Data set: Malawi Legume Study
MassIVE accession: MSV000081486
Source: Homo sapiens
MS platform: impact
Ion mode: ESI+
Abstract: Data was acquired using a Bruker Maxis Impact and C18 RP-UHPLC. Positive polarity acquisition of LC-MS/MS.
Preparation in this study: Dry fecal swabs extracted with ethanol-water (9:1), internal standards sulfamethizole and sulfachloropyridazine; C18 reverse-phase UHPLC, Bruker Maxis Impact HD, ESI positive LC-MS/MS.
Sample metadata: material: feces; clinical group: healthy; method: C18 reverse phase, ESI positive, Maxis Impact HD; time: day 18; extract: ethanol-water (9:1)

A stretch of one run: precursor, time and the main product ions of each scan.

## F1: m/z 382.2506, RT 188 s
{"mz_values": [84.0509,136.0394,176.1076,195.1280,259.1312,331.2212,353.3711,356.6649,360.2548,382.2518],
 "intensity_values": [9,9,49,22,18,9,10,9,9,100]}

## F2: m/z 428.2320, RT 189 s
{"mz_values": [89.0581,144.0773,254.0758,255.1342,304.1907,320.9421,381.8354,425.7288,426.2051,428.2332],
 "intensity_values": [7,8,6,6,6,7,7,13,6,100]}

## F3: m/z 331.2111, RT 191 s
{"mz_values": [86.0978,137.1377,153.1065,182.0889,212.0749,215.2661,255.1608,312.2138,315.2343,331.2102],
 "intensity_values": [7,6,7,8,7,6,6,9,6,100]}

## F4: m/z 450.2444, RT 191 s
{"mz_values": [136.0735,141.1019,267.1166,355.1709,355.6741,365.9299,412.4966,447.2322,447.7323,450.2432],
 "intensity_values": [5,5,4,4,5,5,4,5,21,100]}

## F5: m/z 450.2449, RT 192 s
{"mz_values": [89.0589,133.0854,135.0911,144.0800,177.1093,221.1058,417.2494,447.2115,447.7370,450.2426],
 "intensity_values": [7,5,5,6,4,4,4,6,7,100]}

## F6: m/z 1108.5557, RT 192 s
{"mz_values": [159.1157,465.0777,668.3362,765.2642,838.5100,1048.5258,1049.5228,1050.5415,1090.5427,1108.5618],
 "intensity_values": [10,7,7,7,7,41,9,20,14,100]}

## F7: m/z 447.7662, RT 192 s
{"mz_values": [133.0848,144.0840,146.0924,183.1452,188.1026,232.1316,245.1405,369.1251,394.7389,428.2627],
 "intensity_values": [63,100,53,46,86,97,48,44,48,53]}

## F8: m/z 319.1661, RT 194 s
{"mz_values": [134.0570,148.0764,149.0749,166.0863,194.0806,273.1606,291.1720,301.1551,304.1187,319.1678],
 "intensity_values": [12,33,13,100,69,32,28,55,12,57]}

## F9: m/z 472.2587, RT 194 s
{"mz_values": [89.0596,133.0841,188.1064,254.1482,342.2061,461.2666,469.2425,469.7497,470.2627,472.2591],
 "intensity_values": [5,5,4,4,4,4,6,8,4,100]}

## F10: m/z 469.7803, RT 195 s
{"mz_values": [89.0591,177.1102,210.1168,229.1544,321.1370,424.9328,449.2357,450.2664,461.2694,467.2158],
 "intensity_values": [59,64,49,47,47,49,52,47,100,52]}

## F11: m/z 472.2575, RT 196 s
{"mz_values": [86.0976,89.0606,210.1205,219.1222,335.1237,426.0834,469.2194,469.2597,469.7588,472.2558],
 "intensity_values": [8,9,6,6,6,8,6,9,16,100]}

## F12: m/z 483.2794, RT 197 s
{"mz_values": [89.0585,133.0852,144.0771,166.0910,177.1108,188.1050,197.1082,210.1180,276.1586,378.1606],
 "intensity_values": [100,73,27,51,33,93,19,48,16,21]}

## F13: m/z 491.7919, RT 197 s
{"mz_values": [89.0581,132.1060,133.0872,188.1098,232.1259,250.1284,373.0879,374.2514,381.7419,442.9715],
 "intensity_values": [100,92,77,59,49,44,51,66,48,45]}

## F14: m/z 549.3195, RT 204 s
{"mz_values": [89.0596,133.0880,144.0783,166.0709,166.0919,177.1102,188.1017,210.1180,232.1281,254.1438],
 "intensity_values": [98,100,34,28,39,62,65,28,42,54]}

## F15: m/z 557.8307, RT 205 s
{"mz_values": [166.0864,193.0518,210.1164,215.1407,229.1570,334.1983,549.3272,549.8342,550.3279,557.8369],
 "intensity_values": [45,42,52,42,53,46,100,42,47,84]}

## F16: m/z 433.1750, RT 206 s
{"mz_values": [139.0941,180.1035,272.1783,300.1726,376.9999,387.9178,411.4996,414.0507,431.2369,433.1766],
 "intensity_values": [6,11,7,9,5,6,6,6,6,100]}

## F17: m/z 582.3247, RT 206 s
{"mz_values": [90.0629,177.1177,257.0463,571.3378,571.8474,572.3436,579.3485,579.8339,580.2941,582.3230],
 "intensity_values": [6,5,4,8,4,4,5,7,4,100]}

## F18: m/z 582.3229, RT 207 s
{"mz_values": [89.0595,133.0872,177.1126,188.1051,379.1344,571.3385,579.3150,579.8456,580.3555,582.3230],
 "intensity_values": [4,6,6,4,3,5,3,9,4,100]}

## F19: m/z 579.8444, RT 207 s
{"mz_values": [133.0871,173.1275,180.1174,380.1329,439.0785,452.5439,571.3253,571.8353,576.8383,579.8476],
 "intensity_values": [98,41,41,45,42,63,69,81,47,100]}

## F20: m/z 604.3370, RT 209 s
{"mz_values": [177.1104,535.0939,593.3408,593.8585,594.3674,601.3365,601.8182,601.8795,602.3665,604.3343],
 "intensity_values": [6,5,10,6,7,9,5,6,12,100]}

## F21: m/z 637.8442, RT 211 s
{"mz_values": [101.0706,120.0798,226.1162,229.1544,230.1598,372.1825,545.2985,546.3147,583.3110,584.3214],
 "intensity_values": [8,11,10,100,21,9,12,8,26,10]}

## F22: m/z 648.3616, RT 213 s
{"mz_values": [133.0843,191.1278,229.1517,337.2177,468.7150,570.3087,637.3691,645.8895,646.3865,648.3602],
 "intensity_values": [8,4,9,4,5,6,8,15,6,100]}

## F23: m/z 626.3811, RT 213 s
{"mz_values": [89.0594,133.0855,177.1122,199.1318,478.9943,541.0114,559.0183,622.0233,623.0336,624.0366],
 "intensity_values": [5,12,5,4,6,4,4,4,100,33]}

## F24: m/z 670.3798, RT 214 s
{"mz_values": [87.0424,89.0596,276.1606,622.0419,659.3817,660.3784,667.3622,667.8931,668.3596,670.3804],
 "intensity_values": [6,5,6,5,8,5,15,25,7,100]}

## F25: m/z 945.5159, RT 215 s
{"mz_values": [141.0204,159.0279,163.0587,339.0926,421.3530,439.3602,440.3692,457.3720,571.4045,945.5156],
 "intensity_values": [56,22,36,20,100,75,35,24,19,75]}

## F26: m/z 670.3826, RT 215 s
{"mz_values": [133.0832,177.1134,199.1286,257.2012,265.1620,435.1426,622.0413,659.3836,667.9041,670.3761],
 "intensity_values": [16,14,11,12,18,12,16,14,35,100]}

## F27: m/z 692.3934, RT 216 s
{"mz_values": [133.0869,166.0904,188.1054,540.6635,622.0339,681.4072,689.3845,689.9003,690.4112,692.3917],
 "intensity_values": [7,10,5,5,5,6,12,13,7,100]}

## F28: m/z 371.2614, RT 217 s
{"mz_values": [187.1500,197.1317,245.1493,335.2360,348.0053,348.9987,353.2500,354.2560,360.0113,371.2596],
 "intensity_values": [10,15,12,10,16,17,100,23,9,74]}

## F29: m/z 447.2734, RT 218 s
{"mz_values": [133.0898,155.0961,177.1151,219.1089,386.1273,387.1983,430.3337,431.3077,431.3393,447.2727],
 "intensity_values": [6,5,9,5,4,5,33,6,11,100]}

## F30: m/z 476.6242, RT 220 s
{"mz_values": [89.0609,102.0670,117.0915,124.0790,133.0856,146.0952,155.1021,177.1115,199.1260,221.1393],
 "intensity_values": [59,100,22,25,84,26,50,42,24,28]}

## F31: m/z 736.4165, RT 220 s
{"mz_values": [193.0928,225.1458,334.1418,357.0420,550.9401,733.3907,733.9467,734.4432,734.8929,736.4164],
 "intensity_values": [8,8,10,11,8,12,12,13,8,100]}

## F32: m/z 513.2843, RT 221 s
{"mz_values": [89.0593,133.0852,210.1201,235.7937,277.0943,353.1873,396.3277,511.2716,511.6118,513.2868],
 "intensity_values": [16,24,8,11,10,10,16,42,40,100]}

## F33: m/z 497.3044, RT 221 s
{"mz_values": [80.0548,89.0603,133.0855,144.0743,146.0911,166.0883,177.1135,215.1407,232.1291,437.2377],
 "intensity_values": [28,100,42,36,14,21,26,17,24,20]}

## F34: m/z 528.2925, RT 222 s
{"mz_values": [144.0768,166.0947,175.0965,210.1213,254.1406,488.5719,525.9617,526.2893,526.6285,528.2979],
 "intensity_values": [24,18,18,15,15,17,100,74,29,87]}

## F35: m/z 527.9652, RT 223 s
{"mz_values": [89.0597,133.0852,146.0939,166.0889,177.1103,188.1009,210.1180,525.9539,526.2867,527.9598],
 "intensity_values": [33,89,35,24,57,18,25,100,69,83]}

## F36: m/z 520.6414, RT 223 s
{"mz_values": [80.0537,87.0417,89.0586,102.0666,124.0728,133.0856,134.0940,155.0993,166.0906,177.1132],
 "intensity_values": [29,20,78,36,21,100,15,52,27,46]}

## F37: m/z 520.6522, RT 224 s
{"mz_values": [80.0546,89.0589,102.0682,124.0795,133.0871,155.0970,177.1134,199.1324,221.1388,243.1514],
 "intensity_values": [25,70,21,15,100,19,43,17,24,8]}

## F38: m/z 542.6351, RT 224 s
{"mz_values": [89.0587,133.0876,146.0934,156.0794,166.0932,177.1133,188.0992,540.6288,540.9679,542.6364],
 "intensity_values": [57,34,23,26,29,55,33,65,21,100]}

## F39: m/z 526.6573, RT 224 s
{"mz_values": [89.0598,133.0851,134.0892,155.1000,166.0936,177.1119,199.1168,221.1471,241.8158,258.1544],
 "intensity_values": [100,98,17,28,31,68,18,17,14,17]}

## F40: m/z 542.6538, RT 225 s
{"mz_values": [89.0582,102.0679,124.0816,133.0859,140.0664,177.1134,188.1031,199.1227,232.1268,421.2424],
 "intensity_values": [82,32,34,100,18,24,38,22,18,18]}

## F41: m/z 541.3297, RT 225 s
{"mz_values": [89.0584,102.0674,133.0861,146.0949,166.0903,177.1119,199.1281,210.1165,221.1380,419.2201],
 "intensity_values": [52,47,100,44,91,97,47,54,41,92]}

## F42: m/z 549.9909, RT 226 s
{"mz_values": [89.0593,102.0649,124.0798,133.0859,155.0999,166.0904,177.1116,199.1284,221.1403,547.3571],
 "intensity_values": [73,22,27,100,59,19,88,19,43,15]}

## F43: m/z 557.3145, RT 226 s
{"mz_values": [89.0597,133.0858,144.0770,166.0910,168.1061,177.1125,232.1303,555.3055,555.6370,557.3117],
 "intensity_values": [58,87,24,26,22,33,27,43,36,100]}

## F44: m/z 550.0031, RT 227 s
{"mz_values": [80.0538,89.0587,102.0685,124.0796,133.0849,146.0933,155.0997,177.1121,199.1251,221.1362],
 "intensity_values": [13,61,24,26,100,18,40,65,36,29]}

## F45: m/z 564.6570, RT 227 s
{"mz_values": [80.0533,89.0594,133.0853,134.0918,155.1003,175.0846,177.1148,188.1028,199.1233,243.1573],
 "intensity_values": [12,64,100,12,16,13,56,15,25,14]}

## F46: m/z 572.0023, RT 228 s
{"mz_values": [89.0600,102.0682,133.0858,144.0750,177.1114,188.1039,210.1142,221.1399,232.1303,570.3148],
 "intensity_values": [68,23,100,29,47,48,29,30,27,23]}

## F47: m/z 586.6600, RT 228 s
{"mz_values": [89.0583,133.0870,188.1041,210.1179,343.1660,344.1708,466.2340,584.6542,584.9900,586.6590],
 "intensity_values": [10,13,9,8,100,12,8,18,15,44]}

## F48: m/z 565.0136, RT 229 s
{"mz_values": [89.0582,117.0896,124.0811,133.0850,155.0999,177.1135,199.1282,221.1397,265.1657,455.3677],
 "intensity_values": [51,18,63,100,47,83,47,32,18,13]}

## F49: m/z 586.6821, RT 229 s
{"mz_values": [89.0591,131.0721,133.0872,177.1108,188.1017,199.1335,221.1372,343.1652,344.1713,466.2244],
 "intensity_values": [23,6,14,6,13,8,8,100,7,6]}

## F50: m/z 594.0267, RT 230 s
{"mz_values": [89.0591,124.0805,133.0851,177.1119,199.1250,221.1393,343.1646,344.1695,591.3163,592.3209],
 "intensity_values": [33,17,49,43,16,23,100,32,75,42]}

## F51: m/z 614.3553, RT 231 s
{"mz_values": [89.0601,133.0861,144.0732,166.0909,177.0545,177.1138,188.1060,210.1237,221.1355,468.2473],
 "intensity_values": [36,100,23,19,20,88,22,23,34,32]}

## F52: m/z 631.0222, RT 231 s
{"mz_values": [89.0596,133.0833,177.1111,338.8565,623.3743,624.0269,628.6917,629.0255,629.3657,631.0208],
 "intensity_values": [9,16,9,9,14,10,14,16,32,100]}

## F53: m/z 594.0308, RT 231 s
{"mz_values": [89.0587,133.0843,177.1122,343.1652,344.1698,345.1697,467.2398,532.2670,591.3186,592.3227],
 "intensity_values": [7,4,6,100,31,5,5,4,56,26]}

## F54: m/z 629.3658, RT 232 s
{"mz_values": [89.0592,133.0871,144.0780,155.1016,177.1131,210.1188,221.1383,232.1261,276.1573,629.3567],
 "intensity_values": [59,51,30,26,59,45,35,37,24,100]}

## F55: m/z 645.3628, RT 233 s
{"mz_values": [89.0589,102.0674,133.0854,166.0886,177.1108,221.1365,243.1523,643.3564,643.6891,645.3558],
 "intensity_values": [45,11,30,27,39,22,12,15,39,100]}

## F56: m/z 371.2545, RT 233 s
{"mz_values": [112.0789,132.0145,135.1163,159.1150,183.1194,313.2184,348.9957,353.2446,354.2426,355.2627],
 "intensity_values": [39,35,41,48,45,36,64,100,99,40]}

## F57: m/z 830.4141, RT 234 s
{"mz_values": [170.0590,246.1199,256.1482,257.1613,274.1763,284.1369,412.1900,557.3105,558.2990,830.4049],
 "intensity_values": [34,23,38,25,31,36,37,42,26,100]}

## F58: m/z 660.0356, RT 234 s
{"mz_values": [89.0578,102.0664,117.0894,133.0821,166.0930,177.1085,221.1356,658.0309,658.3732,660.0317],
 "intensity_values": [35,13,16,20,16,18,14,26,26,100]}

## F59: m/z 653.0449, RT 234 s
{"mz_values": [89.0579,102.0645,124.0788,133.0853,134.0884,144.0742,166.0810,177.1101,199.1196,221.1396],
 "intensity_values": [90,25,20,100,19,26,16,88,32,37]}

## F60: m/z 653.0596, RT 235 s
{"mz_values": [80.0541,87.0441,89.0584,133.0856,146.0955,155.0979,168.1059,177.1113,221.1387,243.1504],
 "intensity_values": [13,16,84,100,12,19,15,69,38,19]}

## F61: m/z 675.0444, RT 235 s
{"mz_values": [89.0581,133.0839,155.1023,177.1107,188.1036,221.1366,265.1599,673.0414,673.3896,675.0427],
 "intensity_values": [43,44,13,16,44,14,13,26,25,100]}

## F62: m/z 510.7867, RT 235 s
{"mz_values": [80.0531,89.0593,133.0851,144.0735,155.1007,166.0900,175.0846,177.1111,251.0805,254.1410],
 "intensity_values": [22,54,100,40,37,48,25,52,27,35]}

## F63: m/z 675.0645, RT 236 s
{"mz_values": [89.0575,133.0852,155.1017,177.1121,188.1045,221.1386,232.1119,243.1530,672.7020,673.3801],
 "intensity_values": [45,100,43,50,31,45,35,40,36,57]}

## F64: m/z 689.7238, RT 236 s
{"mz_values": [89.0584,124.0802,133.0863,199.1268,210.1212,256.1694,687.3761,687.7384,688.0717,689.7204],
 "intensity_values": [32,13,51,17,12,13,29,37,15,100]}

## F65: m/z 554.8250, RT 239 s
{"mz_values": [80.0538,89.0598,124.0827,133.0850,144.0784,146.0937,155.1003,177.1127,188.1057,221.1375],
 "intensity_values": [28,79,28,100,21,37,17,58,30,31]}

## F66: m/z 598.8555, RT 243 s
{"mz_values": [89.0591,102.0677,124.0812,133.0854,146.0939,155.0994,166.0895,177.1133,199.1277,221.1400],
 "intensity_values": [63,16,25,100,18,24,17,51,17,33]}

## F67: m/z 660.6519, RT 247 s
{"mz_values": [87.0457,89.0595,102.0685,124.0821,133.0880,166.0956,177.1139,188.1079,199.1295,221.1443],
 "intensity_values": [20,100,31,29,98,31,55,27,25,21]}

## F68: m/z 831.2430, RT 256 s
{"mz_values": [87.0426,89.0593,124.0796,133.0854,168.1080,177.1129,199.1272,221.1373,243.1497,265.1628],
 "intensity_values": [17,82,19,100,14,67,29,38,21,29]}

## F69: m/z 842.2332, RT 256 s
{"mz_values": [87.0426,89.0590,102.0671,133.0855,177.1122,199.1236,221.1376,243.1509,265.1652,842.2264],
 "intensity_values": [31,87,23,100,73,26,36,23,31,61]}

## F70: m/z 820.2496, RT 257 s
{"mz_values": [87.0428,89.0593,117.0899,124.0798,133.0854,146.0924,155.0979,168.1073,177.1132,221.1383],
 "intensity_values": [34,58,17,28,100,35,19,19,61,43]}

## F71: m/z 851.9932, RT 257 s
{"mz_values": [87.0428,89.0591,124.0809,133.0857,146.0938,177.1122,199.1226,221.1366,243.1516,265.1659],
 "intensity_values": [21,92,27,100,21,76,24,43,30,20]}

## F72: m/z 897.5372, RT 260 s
{"mz_values": [87.0421,89.0587,117.0909,124.0795,133.0846,146.0925,177.1105,221.1375,243.1511,897.5240],
 "intensity_values": [26,69,19,19,100,19,55,33,20,20]}

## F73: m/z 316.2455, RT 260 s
{"mz_values": [85.0272,105.0345,144.1031,149.0589,151.1469,155.1454,257.1744,277.0198,314.2285,316.2472],
 "intensity_values": [37,7,5,25,4,4,22,3,4,100]}

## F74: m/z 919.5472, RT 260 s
{"mz_values": [87.0423,89.0585,124.0808,133.0847,177.1114,199.1236,221.1380,243.1492,265.1616,917.7785],
 "intensity_values": [24,88,21,100,56,19,34,21,35,20]}

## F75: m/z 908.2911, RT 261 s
{"mz_values": [87.0425,89.0582,117.0866,133.0836,155.0957,177.1111,199.1230,221.1344,243.1489,309.1920],
 "intensity_values": [26,84,17,100,25,34,31,35,24,18]}

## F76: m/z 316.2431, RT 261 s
{"mz_values": [85.0262,95.0855,149.0576,150.0589,257.1660,258.1704,291.1138,297.1347,314.2254,316.2434],
 "intensity_values": [37,4,10,3,10,2,3,2,2,100]}

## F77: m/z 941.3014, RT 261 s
{"mz_values": [87.0427,89.0578,124.0790,133.0838,146.0942,177.1082,199.1202,221.1348,265.1618,939.7723],
 "intensity_values": [30,77,19,100,16,54,19,43,17,15]}

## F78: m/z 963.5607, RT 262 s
{"mz_values": [89.0568,117.0900,124.0782,133.0818,177.1085,221.1345,222.1348,265.1563,961.8011,962.0417],
 "intensity_values": [70,25,30,100,32,52,26,34,29,34]}

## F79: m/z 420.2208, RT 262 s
{"mz_values": [130.0617,166.0831,180.0969,280.1178,291.1639,292.1713,295.1385,296.1438,297.1513,303.1614],
 "intensity_values": [26,29,11,13,9,8,100,30,7,9]}

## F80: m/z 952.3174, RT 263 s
{"mz_values": [87.0423,89.0574,102.0619,124.0779,133.0839,177.1067,212.1313,221.1359,265.1644,941.5898],
 "intensity_values": [17,100,22,23,90,54,23,52,29,18]}

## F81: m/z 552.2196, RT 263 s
{"mz_values": [80.0532,89.0578,102.0649,124.0788,133.0835,146.0917,155.0966,177.1086,221.1340,529.2039],
 "intensity_values": [35,88,48,54,100,35,29,47,23,26]}

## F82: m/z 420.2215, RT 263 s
{"mz_values": [89.0572,124.0752,130.0630,166.0810,236.1250,249.1344,280.1129,291.1660,295.1402,296.1403],
 "intensity_values": [6,8,31,18,6,6,7,18,100,28]}

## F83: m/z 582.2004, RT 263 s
{"mz_values": [80.0521,87.0425,89.0579,102.0654,124.0787,133.0834,146.0921,155.0965,177.1092,221.1342],
 "intensity_values": [29,23,100,45,46,99,32,27,70,30]}

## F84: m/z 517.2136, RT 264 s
{"mz_values": [80.0533,87.0409,89.0582,102.0656,124.0780,133.0845,142.9359,146.0911,155.0958,177.1100],
 "intensity_values": [48,28,100,81,63,97,64,43,43,52]}

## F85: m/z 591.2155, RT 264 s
{"mz_values": [80.0535,87.0424,89.0582,102.0663,124.0792,133.0842,146.0920,155.0978,177.1102,221.1356],
 "intensity_values": [24,23,100,33,38,99,30,24,67,27]}

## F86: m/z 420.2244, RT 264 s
{"mz_values": [130.0619,166.0849,180.0989,220.1017,280.1215,291.1686,295.1417,296.1417,303.1625,331.2150],
 "intensity_values": [20,23,4,6,6,9,100,10,10,5]}

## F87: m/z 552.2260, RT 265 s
{"mz_values": [89.0586,102.0665,124.0800,133.0846,177.1105,413.2306,431.2410,493.1904,511.2016,529.2100],
 "intensity_values": [56,55,37,76,58,59,31,28,44,100]}

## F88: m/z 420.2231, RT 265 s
{"mz_values": [130.0618,134.1015,166.0882,185.1309,235.1295,291.1690,295.1411,296.1438,331.2163,418.2563],
 "intensity_values": [18,13,29,7,8,21,100,24,7,9]}

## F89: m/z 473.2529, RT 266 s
{"mz_values": [119.0882,147.1152,181.1229,195.1357,201.1654,254.8381,275.2029,357.2761,358.2777,375.2873],
 "intensity_values": [6,14,8,9,6,6,7,100,33,11]}

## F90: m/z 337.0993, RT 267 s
{"mz_values": [173.1373,199.1486,228.1780,230.9648,240.1024,248.2115,302.0974,305.1307,335.1592,337.1023],
 "intensity_values": [5,6,6,5,6,7,10,9,5,100]}

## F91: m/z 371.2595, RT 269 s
{"mz_values": [161.1350,247.9279,335.2474,338.0037,348.6872,349.0072,353.2487,358.0025,361.2275,371.2542],
 "intensity_values": [16,16,19,18,15,29,19,23,20,100]}

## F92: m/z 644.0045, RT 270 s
{"mz_values": [87.0418,102.0698,133.0833,146.0910,177.1104,210.1153,221.1372,641.9292,642.3510,644.0071],
 "intensity_values": [16,31,60,29,36,18,22,17,17,100]}

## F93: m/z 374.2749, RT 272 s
{"mz_values": [159.1156,185.1322,213.1628,239.1783,245.1518,254.2025,337.2517,355.2615,356.2643,374.2753],
 "intensity_values": [7,5,8,9,8,6,6,100,29,10]}

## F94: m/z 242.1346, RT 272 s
{"mz_values": [81.0677,170.0771,184.0912,196.0885,206.1121,207.0561,215.1178,224.1254,233.1279,242.1358],
 "intensity_values": [13,12,12,12,21,14,25,35,81,100]}

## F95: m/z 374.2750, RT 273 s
{"mz_values": [145.0999,159.1158,213.1631,239.1783,245.1522,254.2018,337.2513,355.2617,356.2647,374.2753],
 "intensity_values": [6,6,6,10,8,6,6,100,27,9]}

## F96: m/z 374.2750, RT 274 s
{"mz_values": [199.1485,213.1617,239.1781,245.1521,254.2032,337.2510,355.2613,356.2654,357.2693,374.2749],
 "intensity_values": [5,7,8,6,6,4,100,26,4,10]}

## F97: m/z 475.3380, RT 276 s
{"mz_values": [80.0538,111.0486,121.1000,201.0564,324.8478,390.6546,399.1885,434.0734,453.2165,475.3351],
 "intensity_values": [10,7,7,8,8,7,7,8,8,100]}

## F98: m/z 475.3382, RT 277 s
{"mz_values": [124.0789,131.0865,273.0649,279.8032,281.1321,316.1423,357.2840,394.1332,433.2860,475.3330],
 "intensity_values": [16,10,11,15,9,12,10,10,14,100]}

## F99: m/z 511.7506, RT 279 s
{"mz_values": [170.9977,279.0378,425.1028,482.0835,491.2445,500.2435,500.7487,501.2534,502.2544,511.7468],
 "intensity_values": [10,16,12,11,11,100,49,29,10,14]}

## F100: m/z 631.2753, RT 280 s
{"mz_values": [80.0539,102.0656,133.0879,242.0706,329.1136,347.1245,365.1412,411.2051,508.2100,631.2773],
 "intensity_values": [14,18,13,15,13,24,38,13,23,100]}

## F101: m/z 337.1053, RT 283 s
{"mz_values": [180.1012,181.1045,201.0715,204.0224,222.0397,258.0780,303.1624,303.2379,316.1576,337.1053],
 "intensity_values": [45,18,11,9,12,12,13,12,10,100]}

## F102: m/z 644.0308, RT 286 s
{"mz_values": [89.0626,101.0631,117.0917,117.9991,130.0640,177.1139,301.2043,429.0715,565.2938,628.2531],
 "intensity_values": [46,48,76,44,46,100,48,45,68,51]}

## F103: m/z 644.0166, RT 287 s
{"mz_values": [168.1087,207.9827,389.1687,451.8694,503.8739,533.2794,551.0580,640.3447,641.0026,644.0135],
 "intensity_values": [8,8,10,9,10,9,9,12,11,100]}

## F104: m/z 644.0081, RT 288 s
{"mz_values": [177.1080,251.0927,329.3695,335.0017,554.7197,601.8469,633.2692,638.0377,641.0118,644.0134],
 "intensity_values": [9,13,8,8,8,9,10,14,11,100]}

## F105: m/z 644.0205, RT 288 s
{"mz_values": [89.0574,124.0845,177.1109,296.9920,417.8837,600.6573,613.3478,635.0780,637.2053,641.0214],
 "intensity_values": [100,86,73,73,88,82,69,69,86,78]}

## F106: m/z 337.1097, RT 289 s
{"mz_values": [174.9052,180.1049,204.9357,234.9463,235.9953,245.9390,248.9834,258.9344,316.1458,331.2198],
 "intensity_values": [52,72,50,57,57,57,55,55,81,100]}

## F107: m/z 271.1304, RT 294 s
{"mz_values": [97.1035,104.0700,111.0785,156.0061,166.0925,222.9472,254.1102,254.2489,255.2481,271.1298],
 "intensity_values": [9,8,8,7,8,7,8,100,19,75]}

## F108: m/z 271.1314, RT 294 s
{"mz_values": [115.0792,123.1180,140.0708,217.0765,237.2492,254.2482,255.2518,258.0485,262.1412,271.1293],
 "intensity_values": [5,5,5,4,5,54,17,5,5,100]}

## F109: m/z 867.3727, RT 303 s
{"mz_values": [119.0870,369.7096,437.1927,438.2084,453.1021,453.1673,453.2341,454.1731,455.1647,589.9821],
 "intensity_values": [3,2,8,2,5,100,2,23,15,2]}

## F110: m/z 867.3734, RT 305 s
{"mz_values": [119.0870,260.0240,321.1135,406.9985,437.1951,453.1652,455.1812,505.3545,517.1393,560.9938],
 "intensity_values": [8,8,7,8,17,100,9,10,10,8]}

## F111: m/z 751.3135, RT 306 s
{"mz_values": [120.0841,320.8105,437.1403,437.1902,438.1958,557.1755,595.0649,611.9720,641.2219,647.6183],
 "intensity_values": [11,11,11,100,21,13,12,11,14,12]}

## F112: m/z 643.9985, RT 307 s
{"mz_values": [133.0872,163.0292,221.1076,314.9132,421.0072,542.7278,567.6780,586.7987,589.7287,612.0302],
 "intensity_values": [100,46,59,47,49,50,59,59,49,47]}

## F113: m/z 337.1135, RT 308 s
{"mz_values": [84.9578,148.1561,155.1071,161.0901,233.9910,264.0873,267.0574,313.1086,331.2097,335.2184],
 "intensity_values": [55,42,48,32,46,65,31,34,77,100]}

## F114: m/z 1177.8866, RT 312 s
{"mz_values": [215.1790,339.2686,357.2790,358.2823,359.2888,375.2885,376.2931,785.5916,786.5970,787.5957],
 "intensity_values": [2,3,100,26,4,10,3,30,15,5]}

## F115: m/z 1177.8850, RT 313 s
{"mz_values": [339.2708,357.2793,358.2831,359.2872,375.2901,376.2917,749.5641,785.5938,786.5993,787.5867],
 "intensity_values": [2,100,27,3,8,3,3,32,17,6]}

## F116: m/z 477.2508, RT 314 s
{"mz_values": [395.2262,413.2362,414.2428,415.2731,431.2504,432.2506,449.2063,449.2608,450.2654,467.2693],
 "intensity_values": [14,15,22,12,31,12,16,100,20,25]}

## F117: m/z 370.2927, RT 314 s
{"mz_values": [105.0700,116.0684,132.0157,247.9308,268.2629,276.9511,298.9583,349.0016,358.0027,360.0034],
 "intensity_values": [70,44,33,56,75,44,33,100,44,37]}

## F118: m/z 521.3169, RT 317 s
{"mz_values": [144.1000,439.2896,455.2788,457.2959,459.3501,475.3064,476.3143,493.3180,494.3295,521.3182],
 "intensity_values": [8,7,10,25,14,22,16,9,8,100]}
